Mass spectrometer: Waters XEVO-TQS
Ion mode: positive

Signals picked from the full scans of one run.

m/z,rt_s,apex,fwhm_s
132.789,79,1.2e7,45
126.833,79,1.2e7,20
98.398,79,1.2e7,14
132.725,79,1.1e7,45
162.568,79,1.1e7,16
100.064,79,1.1e7,20
130.484,79,1.1e7,12
143.292,79,1.1e7,24
125.296,79,1.0e7,27
121.070,79,1.0e7,24
142.908,79,1.0e7,18
134.967,79,1.0e7,20
176.656,79,9.5e6,20
176.721,79,9.3e6,18
97.630,79,9.0e6,22
59.523,81,1.9e7,18
96.349,81,1.6e7,14
111.527,81,1.5e7,14
74.126,81,1.4e7,12
111.847,81,1.2e7,22
147.134,81,1.1e7,31
100.320,81,1.1e7,12
138.553,81,1.1e7,8
127.602,81,9.2e6,22
170.189,87,1.8e7,8
278.602,87,1.4e7,10
173.198,89,1.9e7,8
173.134,89,1.8e7,8
125.681,89,1.8e7,29
204.001,89,1.6e7,8
203.937,89,1.5e7,8
203.873,89,1.4e7,8
203.616,89,1.4e7,8
173.006,91,1.9e7,10
172.942,91,1.9e7,8
105.123,91,1.5e7,27
204.193,91,1.5e7,8
139.513,93,1.7e7,8
126.897,93,1.1e7,49
140.474,95,2.0e7,12
192.282,95,2.0e7,8
98.655,95,1.9e7,24
129.651,95,1.9e7,18
148.159,95,1.9e7,20
156.420,95,1.8e7,33
191.898,95,1.8e7,8
143.164,95,1.8e7,8
98.591,95,1.7e7,14
98.526,95,1.7e7,12
129.587,95,1.5e7,12
99.999,95,1.5e7,8
146.942,95,1.4e7,141
114.345,95,1.4e7,8
102.369,97,2.0e7,16
133.494,97,1.9e7,12
102.305,97,1.9e7,20
148.287,97,1.9e7,18
71.884,97,1.9e7,12
72.076,97,1.8e7,10
148.223,97,1.7e7,20
114.217,97,1.7e7,12
147.967,97,1.6e7,12
101.793,97,1.6e7,16
114.089,97,1.6e7,14
148.095,97,1.6e7,12
147.903,97,1.5e7,20
133.301,97,1.5e7,12
147.839,97,1.3e7,16
101.921,99,2.0e7,16
101.729,99,1.8e7,18
102.433,99,1.6e7,10
101.665,99,1.6e7,14
163.464,101,1.7e7,10
105.251,101,1.3e7,12
163.400,103,1.7e7,16
104.739,105,1.1e7,8
219.369,105,1.0e7,12
219.177,105,9.6e6,10
104.931,107,1.2e7,10
104.995,107,1.2e7,10
218.985,107,1.0e7,12
278.602,109,1.6e7,12
105.187,109,1.4e7,12
143.548,111,1.6e7,8
204.065,111,1.2e7,12
204.321,111,1.1e7,8
203.873,111,1.1e7,8
203.809,111,9.6e6,8
204.193,111,9.4e6,8
146.238,111,7.6e6,10
219.113,113,9.4e6,12
184.149,117,1.4e7,31
183.829,117,1.1e7,29
56.257,119,2.0e7,18
56.321,119,2.0e7,10
160.070,119,1.6e7,16
160.134,119,1.6e7,27
184.213,119,1.5e7,29
159.750,119,1.5e7,16
159.942,119,1.4e7,31
159.878,119,1.4e7,33
147.134,119,1.4e7,120
112.616,119,1.3e7,29
147.070,119,1.3e7,69
83.028,119,1.2e7,12
99.935,119,1.2e7,59
72.076,119,1.2e7,14
82.900,119,1.2e7,12
183.893,119,1.2e7,39
125.809,119,1.1e7,27
128.498,119,1.1e7,10
130.484,119,1.1e7,10
183.765,119,1.1e7,22
111.976,119,1.1e7,188
71.756,119,1.0e7,31
148.991,119,1.0e7,27
55.681,121,1.9e7,14
60.420,121,1.9e7,10
97.374,121,1.7e7,10
130.420,121,1.6e7,33
160.327,121,1.5e7,22
160.006,121,1.5e7,24
160.391,121,1.5e7,20
160.455,121,1.5e7,10
147.198,121,1.4e7,45
96.349,121,1.3e7,18
72.140,121,1.3e7,31
61.381,121,1.3e7,10
159.814,121,1.3e7,27
87.511,121,1.3e7,14
184.085,121,1.3e7,29
184.021,121,1.3e7,24
146.878,121,1.3e7,133
120.557,121,1.2e7,10
177.425,121,1.2e7,20
72.204,121,1.2e7,12
131.444,121,1.2e7,10
142.011,121,1.2e7,37
121.198,121,1.2e7,31
125.873,121,1.2e7,24
143.100,121,1.1e7,24
116.394,121,1.1e7,10
183.701,121,1.1e7,22
147.390,121,1.1e7,35
59.331,121,1.1e7,10
74.318,121,1.1e7,10
129.331,121,1.1e7,12
141.243,121,1.1e7,31
141.883,121,1.1e7,27
146.622,121,1.0e7,16
125.104,121,1.0e7,47
82.067,121,1.0e7,12
141.178,121,9.8e6,20
138.489,123,1.9e7,12
160.262,123,1.5e7,14
60.484,123,1.5e7,10
160.198,123,1.4e7,35
183.957,123,1.4e7,24
74.254,123,1.4e7,18
143.164,123,1.3e7,14
177.361,123,1.3e7,351
142.908,123,1.3e7,73
116.458,123,1.2e7,10
100.256,123,1.2e7,18
126.257,123,1.2e7,12
184.277,123,1.1e7,20
159.302,123,1.1e7,20
147.326,123,1.1e7,45
99.807,123,1.1e7,27
142.972,123,1.1e7,118
184.341,123,1.1e7,20
142.075,123,1.1e7,27
82.131,123,1.1e7,10
158.661,123,1.1e7,16
158.918,123,1.1e7,22
152.962,123,1.0e7,14
146.686,123,1.0e7,18
153.154,123,1.0e7,22
140.858,123,1.0e7,24
158.533,125,1.8e7,10
158.597,125,1.5e7,24
140.986,125,1.4e7,110
112.232,125,1.4e7,22
129.203,125,1.3e7,37
83.668,125,1.2e7,112
158.982,125,1.1e7,16
99.999,125,1.1e7,27
159.174,125,1.1e7,51
146.750,125,1.0e7,20
159.046,125,9.9e6,31
157.573,127,1.5e7,24
219.305,127,1.0e7,33
219.177,132,8.2e6,8
152.834,134,9.5e6,10
116.458,140,1.2e7,10
116.010,140,9.6e6,20
56.065,142,1.9e7,10
60.420,142,1.8e7,10
56.129,142,1.7e7,14
55.681,142,1.6e7,10
